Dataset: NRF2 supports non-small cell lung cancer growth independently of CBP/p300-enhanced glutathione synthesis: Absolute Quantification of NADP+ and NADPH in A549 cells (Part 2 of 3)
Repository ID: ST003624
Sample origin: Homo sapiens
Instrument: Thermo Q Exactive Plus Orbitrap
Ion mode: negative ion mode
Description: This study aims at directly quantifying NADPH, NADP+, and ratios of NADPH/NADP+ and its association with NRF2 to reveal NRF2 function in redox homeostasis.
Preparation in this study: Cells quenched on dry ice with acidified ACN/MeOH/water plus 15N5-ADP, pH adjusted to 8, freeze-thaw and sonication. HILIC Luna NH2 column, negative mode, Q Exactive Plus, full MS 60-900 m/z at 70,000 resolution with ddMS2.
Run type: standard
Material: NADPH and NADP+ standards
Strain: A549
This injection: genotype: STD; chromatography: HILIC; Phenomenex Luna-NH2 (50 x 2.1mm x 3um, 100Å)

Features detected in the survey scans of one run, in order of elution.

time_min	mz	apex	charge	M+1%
5.59	132.982	4.3e5	-	-
5.59	76.970	3.1e5	-	-
5.61	156.944	1.1e6	-	-
5.61	143.021	3.1e5	-	-
5.62	172.951	8.4e4	-	-
5.62	142.018	2.6e4	-	-
5.62	172.966	7.6e4	-	-
5.63	285.040	4.2e4	-	-
5.63	132.982	4.6e5	-	-
5.63	272.922	2.6e4	-	-
5.64	141.012	2.8e5	-	-
5.65	142.020	1.5e6	-	-
5.65	175.043	9.7e5	-	-
5.65	76.970	3.2e5	-	-
5.65	99.007	2.0e5	-	-
5.65	94.981	1.2e6	-	-
5.65	73.030	3.9e5	-	-
5.68	156.944	1.1e6	-	-
5.68	61.988	1.0e6	-	-
5.68	73.030	4.2e5	-	-
5.68	76.970	3.3e5	-	-
5.68	172.951	8.4e4	-	-
5.69	622.005	2.7e4	-	-
5.70	94.981	1.1e6	-	-
5.71	299.013	3.1e4	-	-
5.71	232.937	2.7e4	-	-
5.72	175.043	1.0e6	-	-
5.72	132.982	4.7e5	1	3
5.72	172.966	7.0e4	-	-
5.72	68.996	1.2e5	-	-
5.73	243.033	4.0e4	3	73
5.74	155.002	3.9e5	-	-
5.74	141.012	3.0e5	-	-
5.74	61.021	6.4e4	-	-
5.74	73.030	4.1e5	-	-
5.74	173.962	4.2e4	-	-
5.76	175.043	8.9e5	-	-
5.76	73.030	3.8e5	-	-
5.76	196.903	2.8e4	-	-
5.77	172.951	8.4e4	-	-
5.77	216.986	6.1e4	-	-
5.78	141.013	2.5e5	-	-
5.80	73.030	4.0e5	-	-
5.80	76.970	3.2e5	-	-
5.80	83.025	2.2e5	-	-
5.81	143.021	3.1e5	-	-
5.82	142.020	1.5e6	-	-
5.82	156.944	1.1e6	-	-
5.82	175.043	9.5e5	-	-
5.83	61.988	9.9e5	-	-
5.83	76.970	2.7e5	-	-
5.86	216.982	3.4e4	-	-
5.87	175.043	9.5e5	-	-
5.87	73.030	3.9e5	-	-
5.87	419.089	1.1e6	1	25
5.87	141.012	2.8e5	-	-
5.87	209.041	7.2e4	2	39
5.87	217.027	3.3e4	-	-
5.88	96.978	3.6e4	-	-
5.88	76.970	3.4e5	-	-
5.89	156.944	1.2e6	-	-
5.89	132.982	4.6e5	1	3
5.89	73.030	4.2e5	-	-
5.89	157.951	3.2e4	-	-
5.89	99.007	2.2e5	-	-
5.89	172.964	5.4e4	-	-
5.90	141.012	2.9e5	-	-
5.90	172.965	7.6e4	-	-
5.90	375.099	2.9e4	-	-
5.90	232.937	2.6e4	-	-
5.92	76.970	3.0e5	-	-
5.92	172.951	8.7e4	-	-
5.92	60.020	4.3e4	-	-
5.93	175.043	1.0e6	-	-
5.93	61.988	9.5e5	-	-
5.93	136.937	1.6e5	-	-
5.93	141.028	4.0e4	-	-
5.93	299.013	3.6e4	-	-
5.94	156.944	1.0e6	-	-
5.96	76.970	3.2e5	-	-
5.96	120.022	3.1e4	-	-
5.97	254.949	3.0e4	-	-
5.98	156.944	1.2e6	-	-
5.98	175.043	9.4e5	-	-
5.99	73.030	4.2e5	-	-
5.99	76.970	3.1e5	-	-
5.99	99.007	2.2e5	-	-
5.99	216.983	4.0e4	-	-
5.99	94.981	1.2e6	-	-
5.99	61.988	1.0e6	-	-
6.01	175.043	9.9e5	-	-
6.01	141.012	2.9e5	-	-
6.02	94.981	1.1e6	-	-
6.02	73.030	4.4e5	-	-
6.03	61.988	9.9e5	-	-
6.03	352.929	6.7e4	-	-
6.03	217.034	3.3e4	-	-
6.03	76.970	3.2e5	-	-
6.06	76.970	2.9e5	-	-
6.09	156.944	1.1e6	-	-
6.09	61.988	9.7e5	-	-
6.09	172.966	7.3e4	-	-
6.09	204.983	2.9e4	-	-
6.10	141.012	3.0e5	-	-
6.10	521.008	1.5e5	-	-
6.10	68.996	1.2e5	-	-
6.10	458.000	5.4e4	-	-
6.10	703.005	3.1e4	-	-
6.10	542.990	3.0e4	-	-
6.12	94.981	1.1e6	-	-
6.12	216.973	2.6e4	-	-
6.13	175.043	1.1e6	-	-
6.13	132.982	4.7e5	-	-
6.13	73.030	4.0e5	-	-
6.13	141.012	3.1e5	1	8
6.13	172.950	9.1e4	-	-
6.13	232.913	2.8e4	-	-
6.15	94.981	1.1e6	-	-
6.15	141.026	5.0e4	-	-
6.15	76.970	3.1e5	-	-
6.16	216.973	2.9e4	-	-
6.16	217.037	2.6e4	-	-
6.16	61.988	1.0e6	-	-
6.17	156.944	1.1e6	-	-
6.17	175.043	1.0e6	-	-
6.17	141.012	2.9e5	-	-
6.17	172.951	9.0e4	-	-
6.17	172.951	8.5e4	-	-
6.17	216.986	6.5e4	-	-
6.17	217.026	2.6e4	-	-
6.18	143.021	3.1e5	-	-
6.18	172.969	3.4e4	-	-
6.18	61.021	6.1e4	-	-
6.20	156.944	1.1e6	-	-
6.21	99.007	1.9e5	-	-
6.21	202.030	3.7e4	-	-
6.21	94.981	1.2e6	-	-
6.21	172.966	8.3e4	-	-
6.21	173.962	3.8e4	-	-
6.22	132.982	4.6e5	-	-
6.23	76.970	3.1e5	-	-
6.25	172.966	7.7e4	-	-
6.25	76.970	3.3e5	-	-
6.25	141.012	3.1e5	-	-
6.26	420.092	1.2e5	-	-
6.26	217.027	3.2e4	-	-
6.27	61.021	6.9e4	-	-
6.27	60.020	4.0e4	-	-
6.28	132.982	4.2e5	-	-
6.28	143.021	3.1e5	-	-
6.29	156.944	1.1e6	-	-
6.29	94.981	1.0e6	-	-
6.30	141.030	3.3e4	-	-
6.30	156.944	1.1e6	-	-
6.30	73.030	4.2e5	-	-
6.31	99.007	1.9e5	-	-
6.32	172.966	7.1e4	-	-
6.33	442.980	4.9e4	-	-
6.34	243.368	3.4e4	-	-
6.35	156.944	1.1e6	-	-
6.35	141.012	2.9e5	-	-
6.35	447.083	3.1e4	-	-
6.36	94.981	1.1e6	-	-
6.36	73.030	4.1e5	-	-
6.36	76.970	3.3e5	-	-
6.36	96.970	3.8e4	-	-
6.36	155.951	3.1e4	-	-
6.39	132.982	4.4e5	-	-
6.39	172.950	7.9e4	-	-
6.39	232.913	2.9e4	-	-
6.40	156.944	1.2e6	-	-
6.40	61.988	9.9e5	-	-
6.41	175.043	1.0e6	-	-
6.41	141.012	3.0e5	-	-
6.41	173.961	3.0e4	-	-
6.41	68.996	1.2e5	-	-
6.42	94.981	1.1e6	-	-
6.42	76.970	3.2e5	-	-
6.45	73.030	4.2e5	-	-
6.45	94.981	1.1e6	-	-
6.46	209.041	5.4e4	2	39
6.46	217.026	2.9e4	-	-
6.48	94.981	1.1e6	-	-
6.48	76.970	3.1e5	-	-
6.48	83.025	2.1e5	-	-
6.49	155.002	3.6e5	-	-
6.49	61.988	1.0e6	-	-
6.49	99.007	2.1e5	-	-
6.49	172.966	7.4e4	-	-
6.49	173.962	3.0e4	-	-
6.49	232.937	2.7e4	-	-
6.50	175.043	9.8e5	-	-
6.50	330.947	6.8e4	-	-
6.50	156.944	1.1e6	-	-
6.50	73.030	4.1e5	-	-
6.50	250.361	2.6e4	-	-
6.51	94.981	1.1e6	-	-
6.53	175.043	9.6e5	-	-
6.54	365.054	1.4e5	-	-
6.54	132.982	4.7e5	-	-
6.54	216.983	4.1e4	-	-
6.55	217.033	2.7e4	-	-
6.55	141.033	3.4e4	-	-
6.55	141.001	3.2e4	-	-
6.55	299.013	2.8e4	-	-
6.56	73.030	3.9e5	-	-
6.58	216.974	2.8e4	-	-
6.59	94.981	1.1e6	-	-
6.59	156.944	1.1e6	-	-
6.59	132.982	4.8e5	-	-
6.59	141.012	3.0e5	-	-
6.59	216.989	1.4e5	-	-
6.59	154.943	1.1e5	-	-
6.59	216.980	3.9e4	-	-
6.59	154.958	3.9e4	-	-
6.60	76.970	3.2e5	-	-
6.61	76.970	3.2e5	-	-
6.61	172.966	6.9e4	-	-
6.62	73.030	4.0e5	-	-
6.63	156.944	1.1e6	-	-
6.63	76.970	2.5e5	-	-
6.63	141.030	3.9e4	-	-
6.63	217.026	3.7e4	-	-
6.64	73.030	4.2e5	-	-
6.65	68.996	1.2e5	-	-
6.65	173.962	3.8e4	-	-
6.66	61.021	6.5e4	-	-
6.67	61.988	1.0e6	-	-
6.67	250.361	2.9e4	-	-
6.67	216.967	2.8e4	-	-
6.68	73.030	4.0e5	-	-
6.69	172.952	7.4e4	-	-
6.69	99.007	2.3e5	-	-
6.70	94.981	1.1e6	-	-
6.70	76.970	3.5e5	-	-
6.72	61.988	9.4e5	-	-
6.72	175.043	1.0e6	-	-
6.72	61.021	6.7e4	-	-
6.73	132.982	4.8e5	-	-
6.73	141.028	4.6e4	-	-
6.75	94.981	1.1e6	-	-
6.76	175.043	9.6e5	-	-
6.76	155.002	4.0e5	-	-
6.76	73.030	4.3e5	-	-
6.76	172.966	7.4e4	-	-
6.77	299.013	3.0e4	-	-
6.78	175.043	9.9e5	-	-
6.78	644.963	5.9e4	-	-
6.78	156.944	1.1e6	-	-
6.78	154.941	1.3e5	-	-
6.78	496.988	5.8e4	-	-
6.78	217.027	3.4e4	-	-
6.78	236.166	2.6e4	-	-
6.79	141.012	3.1e5	-	-
6.79	216.982	4.5e4	-	-
6.79	141.030	3.9e4	-	-
6.80	94.981	1.2e6	-	-
6.80	76.970	3.3e5	-	-
6.80	217.036	3.0e4	-	-
6.80	89.025	1.6e5	-	-
6.81	141.012	3.0e5	-	-
6.82	132.982	4.8e5	1	2
6.82	156.944	1.1e6	-	-
6.82	172.952	7.7e4	-	-
6.82	332.982	5.1e4	-	-
6.83	68.996	1.1e5	-	-
6.85	156.944	1.1e6	-	-
6.85	172.966	6.5e4	-	-
6.87	156.944	1.0e6	-	-
6.89	216.983	3.5e4	-	-
6.90	141.030	3.0e4	-	-
6.90	61.988	9.6e5	-	-
6.90	154.942	1.2e5	-	-
6.92	142.020	1.5e6	-	-
6.93	175.043	1.0e6	-	-
6.93	141.012	3.1e5	-	-
6.93	172.950	8.1e4	-	-
6.93	172.966	6.8e4	-	-
6.93	217.026	2.8e4	-	-
6.94	73.030	4.1e5	-	-
6.94	216.973	2.6e4	-	-
6.95	141.013	2.8e5	-	-
6.96	94.981	1.1e6	-	-
6.96	141.012	3.1e5	-	-
6.97	89.025	1.7e5	-	-
6.97	376.045	3.3e4	-	-
6.97	76.970	3.0e5	-	-
6.97	143.021	2.9e5	-	-
6.97	216.979	2.7e4	-	-
6.98	196.903	2.6e4	-	-
6.99	132.982	4.6e5	-	-
6.99	217.023	4.8e4	-	-
6.99	375.996	1.4e5	-	-
7.00	73.030	4.3e5	-	-
7.00	172.966	7.2e4	-	-
7.01	99.007	2.2e5	-	-
7.01	216.986	6.8e4	-	-
7.01	410.585	4.5e4	-	-
7.02	60.020	3.8e4	-	-
7.03	76.970	3.2e5	-	-
7.04	94.981	1.2e6	-	-
7.04	172.952	8.5e4	-	-
7.04	172.950	8.3e4	-	-
7.05	61.988	1.0e6	-	-
7.05	175.043	9.8e5	-	-
7.05	217.026	2.9e4	-	-
7.06	116.929	2.2e5	-	-
7.06	76.970	2.8e5	-	-
7.08	202.029	3.2e4	-	-
7.09	156.944	9.5e5	-	-
7.09	154.942	1.2e5	-	-
7.10	132.982	4.6e5	1	3
7.10	76.970	3.1e5	-	-
7.10	142.020	1.5e6	-	-
7.11	172.966	7.1e4	-	-
7.11	141.030	4.8e4	-	-
7.11	217.027	4.3e4	-	-
7.11	216.973	3.5e4	-	-
7.11	141.012	3.1e5	-	-
7.11	157.951	3.0e4	-	-
7.12	94.981	1.1e6	-	-
7.12	175.043	9.7e5	-	-
7.13	156.944	1.1e6	-	-
7.15	141.012	3.3e5	-	-
7.15	61.988	9.8e5	-	-
7.15	68.996	1.3e5	-	-
7.15	172.968	3.1e4	-	-
7.16	94.981	1.1e6	-	-
7.17	76.970	3.1e5	-	-
7.19	299.013	3.5e4	-	-
7.19	141.028	3.5e4	-	-
7.20	216.980	4.2e4	-	-
7.23	132.982	4.6e5	1	3
7.23	155.947	1.5e6	-	-
7.24	94.981	1.1e6	-	-
7.24	562.961	3.1e4	-	-
7.24	61.988	1.0e6	-	-
7.24	175.043	9.8e5	-	-
7.25	99.007	2.2e5	-	-
7.25	141.034	3.5e4	-	-
7.25	217.034	2.8e4	-	-
7.25	132.982	4.8e5	-	-
7.28	73.030	4.9e5	-	-
7.28	154.958	3.2e4	-	-
7.29	156.944	1.0e6	-	-
7.29	76.970	3.2e5	-	-
7.30	141.012	3.0e5	-	-
7.30	154.941	1.3e5	-	-
7.32	141.007	4.7e4	-	-
7.33	94.981	1.1e6	-	-
7.33	76.970	3.3e5	-	-
7.33	173.962	3.2e4	-	-
7.33	155.952	2.6e4	-	-
7.35	156.944	1.0e6	-	-
7.35	172.966	6.8e4	-	-
7.36	299.013	3.0e4	-	-
7.37	120.022	1.1e5	-	-
7.37	172.969	2.6e4	-	-
7.38	172.952	7.5e4	-	-
7.38	175.043	1.0e6	-	-
7.40	94.981	1.1e6	-	-
7.41	143.021	3.0e5	-	-
7.42	94.981	1.1e6	-	-
7.42	202.030	2.8e4	-	-
7.45	94.981	1.1e6	-	-
7.45	173.962	2.9e4	-	-
7.46	116.929	2.2e5	-	-
7.46	156.944	1.1e6	-	-
7.46	216.980	3.7e4	-	-
7.47	175.043	9.9e5	-	-
7.47	76.970	3.1e5	-	-
7.47	172.951	8.7e4	-	-
7.47	217.027	3.3e4	-	-
7.47	216.975	2.8e4	-	-
7.48	198.954	3.5e4	-	-
7.48	99.007	2.2e5	-	-
7.48	172.966	7.1e4	-	-
7.48	215.913	2.8e4	-	-
7.49	94.981	1.1e6	-	-
7.49	156.944	1.0e6	-	-
7.49	132.982	4.7e5	-	-
7.49	142.017	2.7e5	-	-
7.49	99.007	2.2e5	-	-
7.49	60.020	4.6e4	-	-
7.49	216.983	3.6e4	-	-
7.50	175.043	1.0e6	-	-
7.52	142.017	3.5e5	-	-
7.52	271.925	2.6e4	-	-
7.53	175.043	9.7e5	-	-
7.53	120.022	4.2e5	-	-
7.53	116.929	2.0e5	-	-
7.54	76.970	3.0e5	-	-
7.54	61.021	7.5e4	-	-
7.55	155.947	1.5e6	-	-
7.55	156.944	1.0e6	-	-
7.55	132.982	4.4e5	-	-
7.55	299.013	3.2e4	-	-
7.55	173.962	2.9e4	-	-
7.57	120.022	6.0e5	-	-
7.57	175.002	1.2e5	-	-
